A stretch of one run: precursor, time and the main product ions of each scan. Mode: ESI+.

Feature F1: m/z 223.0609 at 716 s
<peaks>
• 208.931 | 2
• 206.990 | 100
• 205.175 | 34
• 195.172 | 4
• 179.009 | 3
• 177.083 | 25
• 165.137 | 10
• 163.123 | 7
• 144.987 | 2
• 135.139 | 2
• 129.126 | 2
• 121.063 | 2
• 107.016 | 4
• 105.038 | 5
</peaks>

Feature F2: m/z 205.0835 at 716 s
<peaks>
• 203.083 | 62
• 190.076 | 19
• 187.923 | 31
• 187.109 | 41
• 178.956 | 15
• 177.125 | 20
• 164.980 | 24
• 164.918 | 26
• 163.110 | 20
• 163.002 | 79
• 162.927 | 65
• 162.126 | 18
• 161.057 | 19
• 159.115 | 19
• 149.131 | 59
• 148.109 | 18
• 140.988 | 28
• 138.991 | 100
• 135.115 | 62
• 121.100 | 60
• 120.981 | 27
• 107.084 | 18
</peaks>

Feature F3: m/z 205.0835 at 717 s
<peaks>
• 203.064 | 22
• 202.179 | 6
• 187.095 | 57
• 177.191 | 22
• 163.989 | 38
• 162.992 | 22
• 148.975 | 100
• 148.093 | 7
• 145.120 | 30
• 135.026 | 7
• 133.090 | 5
• 131.078 | 5
</peaks>

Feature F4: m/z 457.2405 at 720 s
<peaks>
• 442.916 | 14
• 440.160 | 27
• 439.143 | 100
• 425.358 | 12
• 415.869 | 15
• 399.331 | 20
• 397.113 | 6
• 381.261 | 6
• 372.191 | 31
• 359.329 | 22
• 354.311 | 6
• 353.104 | 9
• 350.946 | 5
• 343.121 | 5
• 339.275 | 11
• 301.088 | 10
• 270.023 | 7
• 228.932 | 4
• 207.223 | 8
• 197.230 | 5
• 189.030 | 5
• 181.118 | 5
</peaks>

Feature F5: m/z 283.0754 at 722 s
<peaks>
• 283.075 | 100
• 241.065 | 32
• 227.044 | 2
</peaks>

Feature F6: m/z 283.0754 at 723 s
<peaks>
• 267.010 | 13
• 266.143 | 19
• 265.131 | 100
• 255.185 | 7
• 248.235 | 3
• 247.291 | 11
• 241.147 | 7
• 237.116 | 10
• 227.101 | 17
• 224.134 | 2
• 223.154 | 15
• 213.188 | 3
• 205.094 | 3
• 199.063 | 4
• 195.208 | 3
• 175.196 | 2
• 167.125 | 3
• 135.180 | 2
• 133.098 | 3
• 89.098 | 4
</peaks>

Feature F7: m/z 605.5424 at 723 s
<peaks>
• 605.542 | 22
• 437.966 | 3
• 371.151 | 5
• 303.697 | 4
• 286.742 | 4
• 265.249 | 11
• 247.239 | 7
• 185.870 | 4
• 185.852 | 5
• 149.130 | 18
• 137.131 | 8
• 135.115 | 38
• 123.115 | 27
• 121.100 | 41
• 112.896 | 4
• 111.116 | 20
• 109.100 | 67
• 107.084 | 15
• 105.893 | 4
• 97.100 | 47
• 95.084 | 100
• 93.069 | 18
</peaks>

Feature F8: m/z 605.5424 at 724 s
<peaks>
• 597.654 | 18
• 596.996 | 55
• 588.041 | 100
• 587.083 | 83
• 577.946 | 25
• 570.500 | 31
• 562.087 | 19
• 561.306 | 34
• 560.039 | 19
• 547.238 | 80
• 545.125 | 37
• 543.144 | 17
• 521.295 | 32
• 520.102 | 17
• 519.227 | 22
• 500.086 | 15
• 456.400 | 20
• 424.707 | 19
• 321.343 | 16
• 316.926 | 16
• 267.086 | 21
• 265.307 | 33
</peaks>

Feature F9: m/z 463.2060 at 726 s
<peaks>
• 407.160 | 38
• 407.093 | 21
• 406.154 | 42
• 378.063 | 12
• 355.189 | 89
• 354.185 | 100
• 353.185 | 26
• 297.127 | 20
• 222.971 | 11
• 200.062 | 12
• 165.028 | 29
• 142.145 | 12
</peaks>

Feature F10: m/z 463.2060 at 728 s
<peaks>
• 455.050 | 20
• 454.401 | 46
• 446.158 | 100
• 445.368 | 89
• 431.093 | 9
• 427.465 | 21
• 421.986 | 12
• 418.904 | 12
• 417.142 | 8
• 407.158 | 25
• 406.228 | 33
• 405.041 | 13
• 403.082 | 39
• 387.155 | 8
• 381.080 | 14
• 377.962 | 9
• 366.407 | 7
• 355.132 | 22
• 354.338 | 24
• 351.001 | 8
• 343.267 | 14
• 202.145 | 10
</peaks>

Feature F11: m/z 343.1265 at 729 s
<peaks>
• 326.175 | 3
• 325.211 | 22
• 315.281 | 2
• 313.076 | 6
• 287.008 | 100
• 283.115 | 8
• 243.070 | 5
• 240.144 | 7
• 231.146 | 8
• 223.029 | 4
• 205.127 | 3
• 174.998 | 4
• 119.011 | 2
</peaks>

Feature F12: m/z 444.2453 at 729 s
<peaks>
• 399.187 | 34
• 343.126 | 100
• 325.269 | 13
• 307.259 | 19
• 287.063 | 5
• 263.233 | 4
</peaks>

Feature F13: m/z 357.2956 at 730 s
<peaks>
• 357.295 | 4
• 341.013 | 6
• 339.131 | 3
• 339.008 | 3
• 326.849 | 20
• 317.857 | 4
• 316.854 | 100
• 298.841 | 4
• 287.002 | 3
• 268.968 | 2
• 267.964 | 42
• 237.918 | 2
• 227.921 | 6
• 117.068 | 2
• 115.037 | 21
• 105.032 | 11
</peaks>

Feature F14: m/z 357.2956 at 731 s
<peaks>
• 341.935 | 3
• 340.999 | 50
• 340.085 | 15
• 339.167 | 46
• 325.346 | 6
• 321.213 | 9
• 315.240 | 3
• 312.834 | 6
• 298.058 | 3
• 296.986 | 5
• 285.203 | 2
• 268.965 | 5
• 263.089 | 3
• 257.139 | 2
• 247.014 | 3
• 245.125 | 100
• 239.111 | 4
• 227.154 | 23
• 221.056 | 3
• 132.969 | 18
• 115.119 | 38
• 113.037 | 10
</peaks>

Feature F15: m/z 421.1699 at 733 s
<peaks>
• 412.265 | 9
• 404.170 | 68
• 403.183 | 100
• 386.167 | 19
• 385.370 | 13
• 377.135 | 15
• 375.233 | 14
• 365.336 | 11
• 363.084 | 22
• 361.209 | 46
• 359.151 | 10
• 358.034 | 9
• 347.274 | 9
• 342.285 | 13
• 337.099 | 12
• 321.116 | 19
• 295.176 | 12
• 227.264 | 24
• 223.082 | 9
• 207.159 | 11
• 174.110 | 10
• 154.948 | 36
</peaks>

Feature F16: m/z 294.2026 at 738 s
<peaks>
• 277.088 | 100
• 259.002 | 2
• 258.207 | 3
• 221.097 | 56
• 107.013 | 2
</peaks>

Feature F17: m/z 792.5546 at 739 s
<peaks>
• 790.122 | 8
• 783.299 | 5
• 775.631 | 40
• 774.540 | 21
• 760.801 | 9
• 750.625 | 4
• 748.602 | 9
• 735.115 | 4
• 732.130 | 20
• 730.526 | 7
• 729.729 | 8
• 710.208 | 8
• 707.181 | 6
• 705.535 | 32
• 654.572 | 5
• 635.454 | 10
• 628.216 | 9
• 607.669 | 100
• 606.833 | 14
• 605.729 | 8
• 604.144 | 6
• 441.373 | 8
</peaks>

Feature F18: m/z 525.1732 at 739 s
<peaks>
• 525.173 | 41
• 469.111 | 100
• 413.049 | 49
• 337.019 | 72
• 239.043 | 10
• 227.043 | 3
• 163.013 | 2
• 159.078 | 2
• 147.115 | 9
• 141.068 | 3
</peaks>

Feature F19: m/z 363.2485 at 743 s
<peaks>
• 346.298 | 7
• 345.271 | 29
• 335.177 | 4
• 328.186 | 3
• 320.988 | 3
• 319.745 | 2
• 316.172 | 2
• 315.351 | 2
• 305.179 | 3
• 303.138 | 7
• 281.171 | 3
• 271.193 | 6
• 265.179 | 13
• 264.157 | 2
• 257.177 | 2
• 247.814 | 6
• 247.062 | 100
• 241.151 | 4
• 209.144 | 4
• 177.132 | 2
• 148.954 | 18
• 99.115 | 22
</peaks>

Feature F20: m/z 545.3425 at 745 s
<peaks>
• 536.380 | 12
• 528.241 | 73
• 527.289 | 100
• 519.064 | 15
• 518.085 | 14
• 510.110 | 16
• 502.990 | 23
• 502.001 | 14
• 500.418 | 17
• 487.083 | 48
• 486.041 | 25
• 485.093 | 57
• 472.423 | 11
• 403.083 | 11
• 397.157 | 20
• 386.838 | 14
• 381.232 | 12
• 371.143 | 16
• 357.291 | 15
• 351.066 | 14
• 302.180 | 10
• 175.107 | 10
</peaks>

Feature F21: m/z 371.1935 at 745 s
<peaks>
• 329.003 | 2
• 315.131 | 100
• 310.992 | 2
• 268.260 | 4
• 259.069 | 4
• 231.075 | 5
• 195.033 | 26
• 175.013 | 4
• 129.053 | 2
• 116.966 | 4
</peaks>

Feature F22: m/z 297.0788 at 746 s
<peaks>
• 281.048 | 18
• 280.124 | 19
• 279.228 | 100
• 279.171 | 9
• 261.218 | 27
• 243.206 | 17
• 233.222 | 10
• 219.113 | 13
• 219.078 | 7
• 193.099 | 9
• 185.010 | 13
• 149.130 | 7
• 137.130 | 8
• 135.114 | 14
• 133.100 | 8
• 123.115 | 19
• 121.099 | 16
• 109.100 | 22
• 105.068 | 21
• 105.032 | 29
• 95.084 | 27
• 91.053 | 18
</peaks>

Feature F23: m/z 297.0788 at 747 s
<peaks>
• 280.925 | 100
• 279.156 | 77
• 261.276 | 8
• 251.238 | 2
• 239.144 | 2
• 237.147 | 2
• 233.199 | 2
• 219.139 | 10
• 209.124 | 4
• 193.108 | 3
</peaks>

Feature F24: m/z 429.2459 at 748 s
<peaks>
• 404.132 | 3
• 371.952 | 7
• 371.157 | 4
• 370.958 | 11
• 361.957 | 5
• 359.023 | 11
• 341.014 | 7
• 318.918 | 10
• 208.950 | 57
• 149.043 | 4
• 98.983 | 100
</peaks>

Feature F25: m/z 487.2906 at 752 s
<peaks>
• 431.229 | 14
• 375.167 | 100
• 319.105 | 18
• 219.111 | 3
</peaks>

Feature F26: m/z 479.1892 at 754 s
<peaks>
• 479.187 | 12
• 447.163 | 23
• 423.126 | 6
• 391.102 | 3
• 383.194 | 3
• 369.177 | 100
• 353.181 | 2
• 245.090 | 4
• 193.059 | 3
• 189.028 | 2
• 181.023 | 39
• 179.044 | 7
• 149.034 | 6
• 147.114 | 3
• 147.078 | 4
• 117.008 | 4
</peaks>

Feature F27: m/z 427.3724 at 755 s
<peaks>
• 419.763 | 3
• 405.118 | 5
• 404.134 | 12
• 387.111 | 4
• 386.125 | 5
• 384.994 | 2
• 318.854 | 4
• 315.343 | 2
• 282.952 | 3
• 281.925 | 2
• 269.207 | 12
• 218.057 | 3
• 175.013 | 7
• 159.078 | 32
• 147.063 | 9
• 145.064 | 3
• 132.885 | 2
• 131.083 | 6
• 129.053 | 74
• 111.043 | 100
• 107.048 | 13
• 101.058 | 48
</peaks>

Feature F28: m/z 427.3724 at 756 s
<peaks>
• 419.334 | 2
• 418.703 | 7
• 410.191 | 6
• 409.278 | 6
• 386.252 | 5
• 367.086 | 3
• 315.221 | 2
• 287.149 | 22
• 269.176 | 100
• 253.168 | 2
• 159.026 | 6
• 141.111 | 3
• 128.977 | 12
• 111.093 | 4
</peaks>

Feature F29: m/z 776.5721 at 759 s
<peaks>
• 759.693 | 35
• 759.001 | 12
• 758.271 | 30
• 744.724 | 10
• 741.420 | 7
• 734.174 | 9
• 720.886 | 13
• 714.369 | 5
• 691.537 | 11
• 686.964 | 5
• 679.114 | 6
• 660.276 | 5
• 591.623 | 100
• 556.404 | 7
• 547.561 | 6
• 522.445 | 4
• 513.175 | 6
• 497.252 | 7
• 446.107 | 12
• 420.038 | 5
• 357.201 | 6
• 352.229 | 7
</peaks>

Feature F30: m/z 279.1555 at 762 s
<peaks>
• 261.160 | 35
• 251.229 | 3
• 243.263 | 10
• 237.143 | 3
• 235.254 | 3
• 233.147 | 3
• 223.085 | 7
• 205.031 | 100
• 191.121 | 2
• 175.080 | 3
• 167.142 | 5
• 161.202 | 3
• 151.161 | 4
• 148.996 | 26
• 123.072 | 3
• 109.093 | 3
</peaks>

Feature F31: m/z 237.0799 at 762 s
<peaks>
• 237.080 | 6
• 227.922 | 3
• 195.033 | 100
• 152.987 | 3
• 134.977 | 11
• 116.966 | 82
• 105.032 | 3
</peaks>

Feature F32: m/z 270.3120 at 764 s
<peaks>
• 270.312 | 100
• 252.200 | 1
• 239.916 | 5
• 229.920 | 19
• 211.909 | 2
• 181.031 | 1
• 179.033 | 1
</peaks>

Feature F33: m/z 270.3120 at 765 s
<peaks>
• 255.257 | 7
• 253.226 | 92
• 252.114 | 100
• 242.235 | 21
• 240.177 | 20
• 235.224 | 13
• 234.245 | 15
• 229.134 | 14
• 225.201 | 22
• 224.036 | 5
• 223.195 | 6
• 213.199 | 7
• 211.040 | 6
• 210.027 | 16
• 207.016 | 5
• 198.213 | 5
• 195.962 | 7
• 177.075 | 5
• 168.017 | 7
• 163.200 | 7
• 119.072 | 5
• 110.108 | 6
</peaks>

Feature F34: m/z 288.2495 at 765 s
<peaks>
• 288.250 | 33
• 270.240 | 4
• 227.197 | 37
• 178.068 | 13
• 177.065 | 4
• 106.085 | 100
</peaks>

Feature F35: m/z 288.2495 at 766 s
<peaks>
• 271.297 | 31
• 270.229 | 30
• 253.175 | 2
• 246.968 | 2
• 227.215 | 45
• 178.224 | 4
• 106.075 | 100
• 88.094 | 12
</peaks>

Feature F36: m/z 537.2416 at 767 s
<peaks>
• 528.324 | 5
• 520.147 | 100
• 519.328 | 22
• 504.078 | 48
• 495.231 | 3
• 493.227 | 3
• 481.213 | 2
• 479.132 | 46
• 477.999 | 2
• 477.182 | 8
• 474.058 | 3
• 460.119 | 2
• 455.205 | 2
• 452.378 | 2
• 403.224 | 4
• 399.372 | 14
• 396.945 | 2
• 357.154 | 6
• 313.266 | 7
• 282.008 | 17
• 281.076 | 12
• 219.168 | 5
</peaks>

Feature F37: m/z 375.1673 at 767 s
<peaks>
• 375.167 | 56
• 319.105 | 100
• 263.043 | 47
</peaks>

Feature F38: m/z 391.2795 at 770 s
<peaks>
• 373.182 | 6
• 279.049 | 100
• 260.931 | 20
• 166.957 | 18
• 148.932 | 78
• 113.070 | 25
• 71.087 | 6
</peaks>

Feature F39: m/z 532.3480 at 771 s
<peaks>
• 532.344 | 5
• 487.290 | 29
• 452.198 | 2
• 431.228 | 85
• 375.167 | 100
• 319.104 | 4
• 277.212 | 5
• 233.186 | 3
• 165.089 | 3
• 121.063 | 2
</peaks>

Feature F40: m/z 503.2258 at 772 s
<peaks>
• 503.225 | 100
• 447.164 | 31
• 391.102 | 1
• 371.194 | 2
• 353.183 | 8
• 315.132 | 1
• 297.121 | 1
• 217.096 | 23
• 165.029 | 1
• 135.115 | 1
</peaks>

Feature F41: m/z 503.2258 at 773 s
<peaks>
• 447.205 | 100
• 353.247 | 8
• 217.074 | 11
</peaks>

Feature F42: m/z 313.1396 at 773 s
<peaks>
• 295.109 | 7
• 283.028 | 18
• 271.163 | 9
• 267.080 | 21
• 257.244 | 17
• 255.886 | 33
• 217.098 | 9
• 201.044 | 20
• 193.098 | 38
• 183.099 | 22
• 149.021 | 59
• 145.099 | 10
• 129.053 | 31
• 123.117 | 7
• 117.068 | 7
• 111.043 | 39
• 109.099 | 18
• 105.032 | 43
• 101.059 | 13
• 97.099 | 8
• 95.084 | 17
• 91.053 | 100
</peaks>

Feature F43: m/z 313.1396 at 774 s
<peaks>
• 304.762 | 2
• 295.183 | 35
• 285.280 | 3
• 281.129 | 4
• 277.050 | 2
• 267.261 | 2
• 257.133 | 4
• 238.948 | 12
• 235.183 | 4
• 228.015 | 2
• 217.193 | 2
• 213.049 | 3
• 207.122 | 6
• 205.022 | 100
• 201.149 | 5
• 197.118 | 3
• 193.142 | 5
• 183.090 | 11
• 149.035 | 12
• 129.040 | 5
• 104.998 | 3
</peaks>

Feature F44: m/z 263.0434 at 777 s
<peaks>
• 246.052 | 11
• 245.255 | 100
• 235.135 | 10
• 221.931 | 7
• 219.246 | 2
• 217.079 | 4
• 207.150 | 7
• 205.074 | 5
• 203.185 | 5
• 193.102 | 4
• 191.154 | 2
• 179.204 | 3
• 175.173 | 6
• 167.083 | 5
• 162.982 | 10
• 159.100 | 3
• 151.152 | 3
• 137.174 | 2
• 123.096 | 4
• 121.046 | 2
</peaks>

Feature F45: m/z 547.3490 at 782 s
<peaks>
• 541.369 | 4
• 539.210 | 3
• 530.331 | 13
• 529.155 | 10
• 517.583 | 2
• 515.307 | 15
• 512.399 | 5
• 511.001 | 3
• 504.500 | 3
• 502.924 | 6
• 489.111 | 3
• 488.166 | 7
• 487.264 | 100
• 462.211 | 2
• 448.485 | 3
• 447.275 | 2
• 422.434 | 2
• 371.190 | 8
• 362.362 | 12
• 340.258 | 2
• 305.041 | 2
</peaks>

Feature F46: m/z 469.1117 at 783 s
<peaks>
• 469.110 | 87
• 445.209 | 2
• 427.206 | 4
• 413.049 | 100
• 337.017 | 8
• 313.112 | 3
• 294.044 | 2
• 283.105 | 8
• 257.054 | 7
• 248.201 | 2
• 239.043 | 51
• 227.043 | 34
• 221.033 | 7
• 211.049 | 6
• 185.074 | 6
• 184.071 | 31
• 175.013 | 11
• 169.073 | 17
• 159.078 | 28
• 141.068 | 40
• 131.085 | 3
• 129.068 | 7
</peaks>

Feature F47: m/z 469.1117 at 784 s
<peaks>
• 460.156 | 4
• 452.381 | 14
• 451.494 | 36
• 450.325 | 20
• 431.102 | 3
• 428.189 | 3
• 423.274 | 3
• 414.222 | 6
• 413.065 | 100
• 411.120 | 5
• 409.256 | 5
• 406.177 | 3
• 381.767 | 3
• 380.126 | 3
• 365.380 | 3
• 364.075 | 5
• 339.228 | 3
• 337.097 | 3
• 334.128 | 3
• 295.196 | 4
• 239.209 | 5
• 184.028 | 15
</peaks>

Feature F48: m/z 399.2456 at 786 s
<peaks>
• 343.125 | 5
• 299.157 | 22
• 243.095 | 4
• 199.070 | 100
• 143.008 | 20
• 129.053 | 2
• 124.998 | 6
• 111.043 | 3
• 101.095 | 16
• 98.983 | 9
</peaks>

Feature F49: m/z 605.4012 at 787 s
<peaks>
• 563.217 | 14
• 561.204 | 5
• 515.946 | 5
• 267.265 | 15
• 265.249 | 48
• 249.253 | 6
• 247.239 | 20
• 165.162 | 10
• 163.146 | 10
• 153.125 | 7
• 151.146 | 11
• 149.130 | 25
• 137.131 | 16
• 135.115 | 36
• 123.115 | 34
• 121.100 | 35
• 111.115 | 23
• 109.100 | 65
• 107.085 | 10
• 97.100 | 49
• 95.084 | 100
• 93.069 | 17
</peaks>

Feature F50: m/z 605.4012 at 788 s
<peaks>
• 587.272 | 3
• 562.208 | 2
• 547.353 | 100
• 546.377 | 20
• 545.195 | 2
• 531.465 | 2
• 509.396 | 4
• 265.292 | 2
</peaks>

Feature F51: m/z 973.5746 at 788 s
<peaks>
• 487.290 | 5
• 431.228 | 37
• 375.167 | 100
• 319.105 | 12
</peaks>

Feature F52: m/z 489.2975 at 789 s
<peaks>
• 433.233 | 11
• 433.146 | 3
• 432.233 | 3
• 377.173 | 100
• 376.170 | 61
• 375.165 | 11
• 321.111 | 16
• 320.108 | 18
• 319.105 | 6
</peaks>

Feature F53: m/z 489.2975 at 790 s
<peaks>
• 433.226 | 100
• 432.274 | 32
• 431.192 | 3
• 377.159 | 11
• 376.149 | 6
</peaks>

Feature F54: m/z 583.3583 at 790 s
<peaks>
• 573.070 | 25
• 543.242 | 88
• 540.185 | 27
• 535.415 | 23
• 525.245 | 46
• 490.403 | 36
• 454.876 | 21
• 452.867 | 24
• 446.375 | 48
• 445.288 | 43
• 402.352 | 31
• 386.234 | 26
• 358.326 | 74
• 314.303 | 40
• 128.952 | 25
• 97.075 | 100
</peaks>

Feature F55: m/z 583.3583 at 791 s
<peaks>
• 568.258 | 7
• 566.358 | 17
• 565.410 | 48
• 564.757 | 13
• 553.277 | 8
• 543.245 | 15
• 539.357 | 11
• 525.936 | 8
• 525.198 | 100
• 523.182 | 12
• 520.266 | 5
• 519.510 | 7
• 501.535 | 4
• 482.393 | 5
• 479.283 | 5
• 471.099 | 5
• 452.154 | 7
• 445.403 | 17
• 437.277 | 6
• 339.110 | 7
• 314.861 | 9
• 290.274 | 6
</peaks>

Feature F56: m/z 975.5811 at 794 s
<peaks>
• 731.145 | 3
• 726.895 | 2
• 635.821 | 2
• 623.254 | 2
• 546.355 | 2
• 531.253 | 7
• 524.415 | 2
• 522.255 | 2
• 488.294 | 7
• 464.844 | 2
• 451.964 | 2
• 433.235 | 19
• 432.231 | 43
• 431.229 | 28
• 405.866 | 2
• 377.172 | 34
• 376.170 | 100
• 375.167 | 83
• 321.113 | 3
• 320.108 | 8
• 319.104 | 10
• 246.757 | 2
</peaks>

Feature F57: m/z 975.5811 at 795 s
<peaks>
• 965.802 | 4
• 914.293 | 2
• 531.359 | 2
• 489.331 | 51
• 488.298 | 100
• 487.283 | 51
• 433.210 | 22
• 432.200 | 42
• 431.185 | 27
• 377.196 | 19
• 376.153 | 44
• 375.148 | 40
• 320.124 | 7
• 319.133 | 6
• 264.040 | 3
• 262.950 | 3
</peaks>

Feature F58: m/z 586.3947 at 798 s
<peaks>
• 577.806 | 10
• 569.437 | 100
• 568.523 | 34
• 551.370 | 11
• 550.354 | 12
• 547.230 | 10
• 546.440 | 8
• 545.337 | 36
• 543.754 | 7
• 542.604 | 8
• 541.558 | 8
• 531.201 | 19
• 530.455 | 9
• 529.436 | 8
• 528.363 | 14
• 527.293 | 15
• 526.238 | 95
• 525.324 | 29
• 487.346 | 67
• 486.399 | 14
• 453.075 | 19
• 431.377 | 20
</peaks>

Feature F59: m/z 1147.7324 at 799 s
<peaks>
• 1130.649 | 56
• 1129.206 | 20
• 1126.622 | 31
• 1122.204 | 12
• 1115.789 | 25
• 1111.115 | 10
• 1104.550 | 12
• 1096.507 | 52
• 1090.195 | 33
• 1085.144 | 38
• 1083.370 | 28
• 1058.760 | 15
• 1007.631 | 59
• 998.724 | 40
• 863.179 | 35
• 845.379 | 48
• 808.269 | 64
• 663.085 | 26
• 616.340 | 30
• 547.170 | 28
• 531.346 | 100
</peaks>

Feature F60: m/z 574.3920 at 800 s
<peaks>
• 523.629 | 5
• 521.771 | 4
• 517.206 | 5
• 501.417 | 4
• 487.290 | 23
• 454.041 | 4
• 431.228 | 76
• 431.057 | 4
• 412.689 | 4
• 406.753 | 4
• 402.046 | 4
• 375.167 | 100
• 337.404 | 5
• 313.074 | 4
• 302.731 | 4
• 184.208 | 5
• 133.085 | 6
• 114.875 | 4
</peaks>

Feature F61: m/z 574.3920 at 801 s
<peaks>
• 565.394 | 5
• 558.225 | 7
• 557.556 | 38
• 556.900 | 64
• 555.925 | 7
• 539.634 | 9
• 528.511 | 5
• 518.236 | 10
• 514.516 | 8
• 513.298 | 6
• 503.363 | 4
• 490.401 | 4
• 488.035 | 7
• 487.362 | 100
• 431.325 | 5
• 417.310 | 4
• 415.375 | 5
• 411.146 | 5
• 389.274 | 7
• 383.204 | 4
• 364.028 | 4
• 344.321 | 7
</peaks>

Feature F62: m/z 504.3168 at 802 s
<peaks>
• 504.310 | 5
• 488.293 | 27
• 487.289 | 4
• 432.231 | 87
• 431.226 | 14
• 402.741 | 2
• 376.170 | 100
• 375.165 | 47
• 320.109 | 6
• 319.103 | 6
• 263.039 | 2
• 185.875 | 2
• 98.035 | 2
</peaks>

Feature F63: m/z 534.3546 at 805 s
<peaks>
• 489.298 | 3
• 433.234 | 22
• 432.230 | 9
• 377.173 | 100
• 376.170 | 77
• 375.166 | 15
• 321.111 | 14
• 320.108 | 18
• 319.104 | 6
</peaks>

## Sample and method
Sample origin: Homo sapiens
MS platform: LTQ Orbitrap Velos
Preparation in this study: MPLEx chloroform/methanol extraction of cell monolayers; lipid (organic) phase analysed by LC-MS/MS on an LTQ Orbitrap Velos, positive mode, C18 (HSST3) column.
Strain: Calu-3
Time: 24 h
Material: cultured lung cells, lipid extract
Method: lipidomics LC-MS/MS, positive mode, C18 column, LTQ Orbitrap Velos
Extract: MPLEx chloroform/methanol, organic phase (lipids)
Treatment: pandemic H1N1 influenza virus (Cal04)
Data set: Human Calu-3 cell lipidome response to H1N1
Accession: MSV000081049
